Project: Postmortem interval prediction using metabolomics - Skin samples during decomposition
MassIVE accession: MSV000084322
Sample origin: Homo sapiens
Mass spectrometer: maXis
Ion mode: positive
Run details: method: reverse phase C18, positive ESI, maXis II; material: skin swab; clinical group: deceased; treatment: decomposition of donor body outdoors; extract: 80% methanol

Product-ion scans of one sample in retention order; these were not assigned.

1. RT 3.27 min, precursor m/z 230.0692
MZ = [76.0437,104.0050,105.0345,106.0392,111.0723,124.0488,144.9942,145.0179,149.0298,149.0595,150.0644,151.0684,160.9649,160.9888,162.9721,163.0294,164.0294,167.0109,178.9964,180.0055,181.0484,197.0118,201.0018,207.0330,207.0587,211.0108,211.0959,212.1018,212.1745,213.1004,214.9586,215.0207,216.0231,217.0258,225.0383,230.0710];
intensity = [5,4,100,13,4,4,5,8,6,53,45,7,6,24,5,9,7,6,20,4,11,37,5,5,16,5,7,36,5,10,4,43,10,5,8,75];

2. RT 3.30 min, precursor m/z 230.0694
MZ = [102.0756,105.0332,106.0401,109.1053,145.0094,149.0568,150.0665,151.0706,153.0653,157.1379,160.9866,162.0011,163.0040,179.0042,181.0439,188.1326,196.0913,197.0056,207.0568,212.1010,213.0970,215.0212,216.0180];
intensity = [14,85,24,14,20,26,100,23,11,17,79,12,14,49,19,17,15,34,30,22,32,61,19];

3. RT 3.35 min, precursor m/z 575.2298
MZ = [233.0711,261.1074,337.1027,365.1329,366.1377,367.2121];
intensity = [11,6,11,100,23,4];

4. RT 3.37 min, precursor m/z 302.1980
MZ = [86.0977,100.0777,110.0694,130.1254,132.0080,132.0370,132.0789,133.0134,137.0477,139.1004,163.1197,168.1168,188.0900,211.0605,220.1710,241.1439,242.1316,248.1509,256.1498,256.1704,257.1562,265.1514,265.1751,266.1360,267.1947,268.1880,271.1619,275.0772,283.1307,283.1509,283.2106,285.1555,285.1882,300.1878,300.2057,300.2602];
intensity = [47,99,34,27,30,31,35,26,63,37,35,58,100,32,29,33,32,28,38,28,41,30,38,78,28,27,30,28,39,39,28,35,41,40,40,33];

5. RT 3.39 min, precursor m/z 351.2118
MZ = [107.0507,114.0689,124.0580,153.0688,163.1148,174.1294,188.1249,221.1583,235.0969,245.0539,247.0766,251.1700,252.1685,260.1721,261.1562,261.1905,266.1913,269.0426,271.1882,285.0568,293.1344,293.1666,294.1211,297.2326,304.1817,305.1638,305.2682,307.1099,332.2193,333.2051,335.1283,335.1897,342.1760,348.1801,349.2196,351.2094];
intensity = [11,8,11,13,12,10,8,9,54,8,12,10,9,8,11,8,11,9,8,12,17,10,10,16,8,9,9,9,11,12,9,13,9,9,19,100];

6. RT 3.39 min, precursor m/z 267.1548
MZ = [93.0728,110.0678,118.0836,125.0339,126.0967,135.0425,136.0806,138.0632,149.1334,154.1257,164.0800,167.0410,168.1678,170.1654,173.0865,175.1171,183.0984,189.1792,191.1031,203.1516,207.1345,209.1213,213.1066,220.1743,221.0890,223.0856,238.2003,245.0544,248.1438,248.1850,249.1856,250.1505,251.1606,251.2003,265.2640,267.1586];
intensity = [6,7,5,6,6,5,10,6,8,5,7,8,9,5,11,5,7,7,8,7,5,6,10,5,6,6,6,6,14,10,7,8,7,7,6,100];

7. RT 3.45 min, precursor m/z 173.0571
MZ = [99.0683,105.0712,109.1034,119.0855,150.8341,173.0580];
intensity = [3,4,8,6,1,100];

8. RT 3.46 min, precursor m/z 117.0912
MZ = [75.0640,89.0607,117.0927];
intensity = [6,13,100];

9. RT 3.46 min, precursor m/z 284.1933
MZ = [83.0500,84.0603,93.0645,99.0445,100.1161,105.0321,106.0738,111.0850,121.0957,135.1124,157.0798,164.1175,169.0418,181.1196,181.1602,185.0581,195.1529,197.0462,199.1077,199.1641,207.0411,207.0633,225.1302,227.1235,232.0807,237.0675,243.7708,247.1697,265.1444,265.1910,265.2500,266.1626,267.1638,279.0493,282.1868,284.1954];
intensity = [11,11,14,14,17,13,14,11,12,13,15,11,11,12,13,11,12,13,12,11,16,18,14,19,22,11,12,14,21,12,37,17,19,12,13,100];

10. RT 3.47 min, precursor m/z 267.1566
MZ = [84.0808,87.0516,95.0499,96.0525,96.0714,98.9969,109.0634,111.0680,114.0638,139.0626,163.0685,163.1157,173.1330,174.1055,176.1173,178.9964,187.0975,188.0708,189.1318,203.0753,205.1856,209.1193,225.1499,231.1233,233.1490,234.1118,238.1001,248.1642,249.1053,249.1412,250.1916,252.1371,261.0712,264.1669,265.1406,267.1539];
intensity = [14,16,14,19,14,18,17,10,15,9,12,13,13,15,20,18,14,12,15,19,10,12,11,14,12,12,18,20,11,20,16,10,10,10,24,100];

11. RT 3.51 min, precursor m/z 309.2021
MZ = [107.0829,120.0822,121.0369,121.0669,138.0916,159.0798,163.0749,173.0553,189.1246,199.1343,207.1447,211.1433,212.1503,217.1512,229.1282,232.1664,249.1682,262.1832,264.0844,264.1672,265.1687,269.1422,272.2079,273.1811,274.1133,274.1895,278.2013,290.1795,290.2072,291.1786,291.2118,292.1962,292.2222,293.2001,307.1765,309.1976];
intensity = [16,11,14,84,12,12,14,11,14,11,15,13,16,13,15,13,15,18,12,20,12,14,28,15,11,13,12,95,100,69,53,11,12,21,37,38];

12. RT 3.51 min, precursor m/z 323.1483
MZ = [95.0923,105.0239,149.0648,165.1283,167.1014,169.1217,176.0703,176.1381,179.1137,181.1040,185.1291,197.1205,206.1110,218.0534,225.0470,229.1768,233.1424,236.1861,241.0619,247.2548,257.1710,260.1227,263.1942,265.2489,275.2050,277.0916,288.1672,304.1578,304.1916,306.1391,306.2052,307.1909,317.0880,321.1183,321.1562,321.2214];
intensity = [29,42,37,50,29,29,33,33,56,56,33,29,30,39,42,35,32,49,44,35,32,31,39,35,39,48,49,40,51,31,100,42,59,70,52,48];

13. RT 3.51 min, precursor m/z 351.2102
MZ = [99.0422,107.0501,113.0265,113.0874,117.0742,150.1252,170.0843,181.0863,189.1008,195.0841,203.0760,204.1734,207.1027,211.0904,217.1583,219.1515,253.0840,258.1514,260.1610,260.2006,268.1703,284.1862,285.0612,288.1631,295.1791,304.2026,304.2273,306.1696,307.2177,309.1212,315.1814,319.1190,335.2121,349.1600,349.1925,349.2306];
intensity = [50,55,30,38,30,29,54,29,30,28,41,25,24,28,25,28,28,29,25,45,30,44,51,25,41,25,37,32,25,25,27,29,40,62,100,41];

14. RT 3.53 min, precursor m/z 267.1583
MZ = [99.0522,99.0744,105.0348,109.0592,128.0896,129.0572,130.0561,130.0873,137.0938,140.0706,145.0555,175.1305,185.1352,201.0863,206.0888,209.1113,216.0180,225.1665,227.1253,231.0842,232.1346,237.0088,238.2289,239.1567,240.1611,240.1788,243.0789,248.1105,248.1588,249.1554,250.1174,251.1349,251.1709,251.1994,265.1015,265.2026];
intensity = [72,49,100,53,49,49,48,46,71,41,43,42,51,35,41,62,41,40,43,55,34,45,41,31,58,58,43,71,71,33,35,42,52,87,34,45];

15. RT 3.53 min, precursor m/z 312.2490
MZ = [100.0877,100.1043,105.0285,111.0790,123.0935,133.0904,135.1223,146.1141,147.0521,149.0596,152.0825,153.0684,162.0663,163.1445,166.0865,181.1248,186.1426,189.0922,191.1078,209.1597,215.1901,219.0621,252.1435,254.1914,254.2224,271.0821,275.2056,276.1803,277.1824,289.0927,293.2017,294.1481,294.2126,310.1720,310.2120,312.2495];
intensity = [5,4,4,3,5,4,4,4,4,17,4,4,4,3,4,5,13,4,4,4,5,4,3,5,5,3,5,4,3,3,11,6,5,6,16,100];

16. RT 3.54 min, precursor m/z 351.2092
MZ = [101.0347,114.0526,132.0889,138.0315,159.1293,169.0780,170.0662,179.1083,181.0613,185.1343,194.1471,211.1269,226.1127,234.1338,237.0828,244.1155,247.1680,248.1945,265.0884,283.2040,286.0825,288.1704,289.2042,295.1868,304.2390,315.1686,315.2181,331.1754,331.2077,333.2154,333.2798,349.1526,349.1913,349.2260,349.2760,351.2068];
intensity = [7,7,9,7,8,17,8,9,11,7,7,7,12,8,9,8,9,12,7,9,8,15,11,7,7,8,7,7,8,7,7,17,22,22,7,100];

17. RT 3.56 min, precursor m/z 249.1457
MZ = [95.0876,109.0318,129.0525,153.0924,155.1029,159.0736,160.0374,165.0886,170.1626,178.0655,179.0513,187.0696,191.1577,202.1033,204.1422,209.1090,215.0254,215.1325,219.1030,226.2128,226.2421,230.1232,231.9425,232.1088,232.1775,239.0541,249.1443];
intensity = [4,5,4,8,5,4,7,12,5,5,4,5,3,5,8,6,5,1,6,1,2,5,2,9,5,4,100];

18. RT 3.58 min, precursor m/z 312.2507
MZ = [93.0736,105.0347,109.0853,122.0971,145.0236,149.0594,149.0808,154.1152,159.1207,165.0678,166.1126,171.0651,172.1354,189.1100,194.1093,195.0614,212.1443,217.0373,223.0682,226.1768,239.0940,243.0951,250.1905,251.1837,265.2238,275.1451,275.1897,277.1491,292.1509,292.2138,293.1801,293.2132,294.2055,296.2572,310.2383,312.2527];
intensity = [12,13,10,9,13,48,13,10,10,9,12,12,10,13,11,11,14,10,11,19,11,11,18,20,11,10,11,12,11,31,20,22,26,14,100,68];

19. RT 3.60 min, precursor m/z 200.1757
MZ = [86.1008,95.0853,97.0663,111.1178,141.0582,142.1577,144.1369,163.1186,172.0906,183.1869,190.1171,200.1747];
intensity = [7,6,5,5,4,6,8,6,8,5,4,100];

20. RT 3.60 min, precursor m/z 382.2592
MZ = [91.0591,118.1000,133.0862,149.0611,160.0876,163.1111,170.1063,174.1184,202.0964,210.1078,213.1071,213.1445,215.1257,223.1486,231.0836,234.1281,237.1005,251.1918,266.1217,267.1691,269.1897,290.1559,290.2097,291.1953,306.2112,306.2331,346.2902,362.2344,363.2768,364.2190,365.2066,365.2491,366.2586,380.1261,380.2102,380.2670];
intensity = [41,30,36,32,36,31,35,30,36,34,31,30,37,30,50,45,36,36,31,29,30,28,100,53,34,31,36,34,29,34,54,43,37,67,34,73];

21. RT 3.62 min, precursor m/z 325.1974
MZ = [97.0650,113.0574,121.0704,123.0530,131.1308,134.0562,143.0845,144.0912,150.1058,153.1137,162.0955,173.0976,183.1246,197.0963,201.1113,202.1449,203.1041,215.1265,246.1170,257.1863,264.1581,265.1826,265.2494,274.1858,289.1729,303.2835,305.1327,306.2247,307.1595,308.1711,309.2057,309.2368,323.1163,323.1588,323.2431,325.1943];
intensity = [21,21,21,25,19,23,20,25,22,20,23,28,19,18,24,37,19,22,18,18,19,19,20,21,20,23,27,25,53,22,32,18,29,67,35,100];

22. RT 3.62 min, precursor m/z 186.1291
MZ = [81.0656,97.0356,115.0350,123.0883,125.0949,127.0823,141.0869,143.0866,149.1332,160.9848,163.1055,164.1044,164.1188,167.0969,169.0819,173.0960,181.1005];
intensity = [39,21,42,52,41,30,19,46,51,33,100,39,51,40,45,53,32];

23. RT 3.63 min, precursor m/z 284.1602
MZ = [95.0863,100.0715,100.1198,107.0471,109.0917,114.0707,115.0369,115.0741,117.0696,122.1066,125.1328,128.1455,135.0960,135.1168,139.1097,147.0772,166.1020,177.1655,179.0974,185.1607,209.1886,213.1708,222.1880,229.2029,233.1652,239.1266,239.1723,239.1939,247.1628,249.1872,252.0717,258.0974,265.2292,268.1375,282.1678,284.1571];
intensity = [43,51,51,87,56,42,60,47,55,42,69,57,40,46,47,48,58,68,52,52,42,51,42,47,42,50,45,40,42,50,40,47,40,50,54,100];

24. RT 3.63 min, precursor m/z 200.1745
MZ = [114.1257,123.0325,130.1247,140.0317,165.1252,178.9951,182.1548,183.0953,200.1749];
intensity = [4,13,12,4,6,10,8,8,100];

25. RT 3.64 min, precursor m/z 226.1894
MZ = [99.0777,115.0279,125.0554,125.0661,127.1128,133.1060,149.0525,156.0834,163.1081,167.1037,169.1424,175.0672,189.1023,196.9935,207.1369,209.1550,211.0947,219.0484,226.1911];
intensity = [8,2,5,7,6,10,6,8,8,8,7,8,11,8,10,17,6,7,100];

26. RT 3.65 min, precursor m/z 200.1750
MZ = [97.1063,112.0761,128.0574,184.1650,200.1785];
intensity = [52,18,55,54,100];

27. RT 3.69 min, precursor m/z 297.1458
MZ = [95.0892,97.0549,100.0780,105.0599,107.0519,112.0788,130.0824,133.0660,136.9302,145.0427,154.0848,155.1015,167.1367,173.0976,183.1046,188.1149,191.1056,192.1091,194.1305,198.1588,205.0733,236.1781,243.0728,243.1294,252.2227,253.1690,279.1860,280.1423,280.1978,281.1959,293.1057,294.1728,294.9374,295.1716,295.2273,297.1442];
intensity = [29,30,41,30,86,29,33,57,35,29,32,32,29,34,28,34,87,34,28,33,30,31,31,31,28,39,59,28,100,48,33,32,31,68,41,67];

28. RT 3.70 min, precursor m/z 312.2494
MZ = [85.0673,107.0512,114.0665,127.0827,128.1437,135.0803,137.1313,140.0982,143.1007,149.0598,158.1141,159.1012,164.1049,175.0734,184.1317,197.1248,213.1152,234.1884,249.1941,266.1850,275.1899,276.1870,276.2037,277.1515,277.2189,278.1181,292.1729,293.1801,295.1382,295.1590,295.2266,296.2249,297.1780,310.2301,310.7258,312.2513];
intensity = [3,3,3,4,3,3,3,4,4,9,7,4,3,4,6,3,4,3,4,3,5,4,4,4,5,3,3,4,4,4,5,3,3,6,4,100];

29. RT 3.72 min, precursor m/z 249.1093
MZ = [107.0461,162.0643,179.1519,181.1325,185.1237,189.0910,204.1407,205.1742,207.0014,215.0164,231.1003,237.0588,244.0588,247.0875,249.1130];
intensity = [7,16,11,10,10,18,9,7,12,24,8,11,13,17,100];

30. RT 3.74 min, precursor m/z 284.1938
MZ = [82.0253,87.0565,99.0806,100.0779,111.0718,114.0638,121.1051,125.0811,125.0982,130.0886,135.1184,155.0389,160.0809,160.9838,163.1076,165.1190,171.1387,172.1276,175.0965,180.0789,195.0986,195.1544,196.1833,199.1797,201.1034,207.1155,209.1205,217.0801,242.1661,244.0781,247.2504,257.1127,265.1564,265.2462,271.1333,284.1948];
intensity = [7,7,8,7,9,22,7,10,8,8,7,6,9,8,7,10,9,10,8,8,7,11,7,8,9,7,7,7,7,10,10,8,11,8,7,100];

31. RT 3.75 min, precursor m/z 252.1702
MZ = [85.0939,95.0483,95.0821,99.0837,106.0282,106.0666,114.0476,154.9581,165.0769,189.1344,190.1806,191.0964,205.1300,205.9052,208.0931,219.0973,221.1080,223.1891,224.1916,225.0440,233.1142,233.1419,235.1130,235.1362,247.0408,247.1002];
intensity = [51,82,79,55,44,67,55,26,45,100,74,55,47,19,83,56,51,71,47,92,45,31,47,64,86,55];

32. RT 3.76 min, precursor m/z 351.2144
MZ = [103.0496,109.0649,114.0580,121.0630,123.0308,149.0782,165.1283,178.1047,181.0742,182.1367,183.0964,192.0940,193.0708,193.1165,193.1563,196.1485,202.1298,222.1368,223.1287,225.0242,233.0529,279.2241,287.0697,303.9015,305.1291,306.2030,307.2082,307.2763,315.1487,332.1532,333.2016,334.1861,335.2281,349.1152,349.1968,351.2096];
intensity = [2,3,2,2,2,2,2,2,2,3,2,2,2,2,2,2,3,2,2,4,2,2,2,3,3,2,2,2,2,5,4,5,4,4,12,100];

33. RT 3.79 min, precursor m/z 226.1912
MZ = [105.0285,109.1076,121.0977,123.1105,128.1474,128.9540,130.0753,139.0712,145.1827,149.0584,151.0608,170.1208,207.1388,209.1644,210.1298,210.1644,226.1880];
intensity = [7,8,7,18,14,8,7,7,2,14,6,6,5,5,7,7,100];

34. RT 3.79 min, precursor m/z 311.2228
MZ = [106.0259,107.0518,109.0955,119.0844,126.0951,127.0700,131.0590,143.1033,151.0474,163.1123,167.1412,168.0871,172.1324,175.1245,181.1265,183.0852,183.1387,187.0240,189.1061,198.1862,209.1223,210.1193,211.1708,212.1708,213.1108,228.1843,237.1956,259.1559,264.0873,274.1232,275.1972,293.2095,294.2132,295.1484,295.2438,309.2174];
intensity = [41,35,32,44,34,50,34,36,33,38,32,45,76,44,36,46,42,47,47,38,90,35,60,59,36,43,32,34,40,37,100,100,52,34,49,50];

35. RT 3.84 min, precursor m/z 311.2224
MZ = [109.0621,123.1077,127.0653,131.0500,134.0689,139.1169,141.0902,145.0525,149.0389,151.0634,179.0644,179.1370,181.1202,185.1371,189.1132,199.0799,207.1136,209.0880,211.0800,211.1649,213.1416,217.1258,218.1540,237.1017,251.1649,253.1289,267.1967,275.1062,277.2176,284.1982,291.2086,292.2278,294.1899,309.1845,309.2260,311.2270];
intensity = [17,18,15,17,17,17,16,17,16,17,17,18,16,16,16,16,18,16,48,22,19,15,22,19,19,46,17,19,35,16,16,20,20,24,40,100];

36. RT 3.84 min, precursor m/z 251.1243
MZ = [82.8679,100.0788,133.0889,134.0402,135.0582,139.1222,164.1354,165.0835,176.1193,179.9928,190.0975,191.1312,192.1277,193.1319,195.1385,201.0354,207.0917,219.0937,223.0397,224.1376,225.0227,230.0103,232.1982,234.0996,235.1709,247.0477,251.1224];
intensity = [9,12,8,7,7,8,5,7,13,9,18,12,14,7,8,7,14,14,5,6,10,16,8,12,9,9,100];

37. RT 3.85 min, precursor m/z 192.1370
MZ = [96.0124,105.0698,106.0696,122.0961,136.1221,149.0935,161.0629,175.1364,177.0686,192.1360];
intensity = [10,29,9,35,13,8,9,12,7,100];

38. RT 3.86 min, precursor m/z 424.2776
MZ = [93.0714,114.0669,133.1024,173.0904,180.9903,191.1251,193.1013,193.1234,209.0673,218.1430,224.1387,229.1378,238.1500,246.1818,252.1325,257.1298,275.1941,286.1453,293.0957,293.2194,300.1843,304.1910,311.1778,311.2171,362.1595,363.1565,365.2183,376.1924,404.2553,405.2133,406.2319,406.2742,407.2813,422.1418,422.2578,424.2822];
intensity = [9,100,7,8,23,8,8,8,11,8,8,9,9,8,8,16,11,14,8,27,8,8,14,19,8,8,7,8,12,8,8,10,16,8,20,91];

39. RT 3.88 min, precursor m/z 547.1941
MZ = [233.0764,337.1052,338.1067];
intensity = [15,100,28];

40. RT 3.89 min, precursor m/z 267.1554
MZ = [84.0821,91.0553,96.0712,105.0512,114.0442,114.0686,121.1055,149.0980,153.1316,155.1356,165.0901,165.1370,166.0899,169.0707,175.0922,185.0934,205.1217,207.0920,210.1658,211.1022,212.1368,222.1756,231.1412,236.0794,236.1730,238.1886,239.0510,239.1431,245.0594,247.2283,249.1302,249.1647,249.1847,250.1908,265.2052,267.1583];
intensity = [12,15,20,16,12,8,35,20,17,21,16,13,22,13,9,13,11,14,12,12,13,12,17,17,83,14,9,14,12,9,11,10,11,88,9,100];
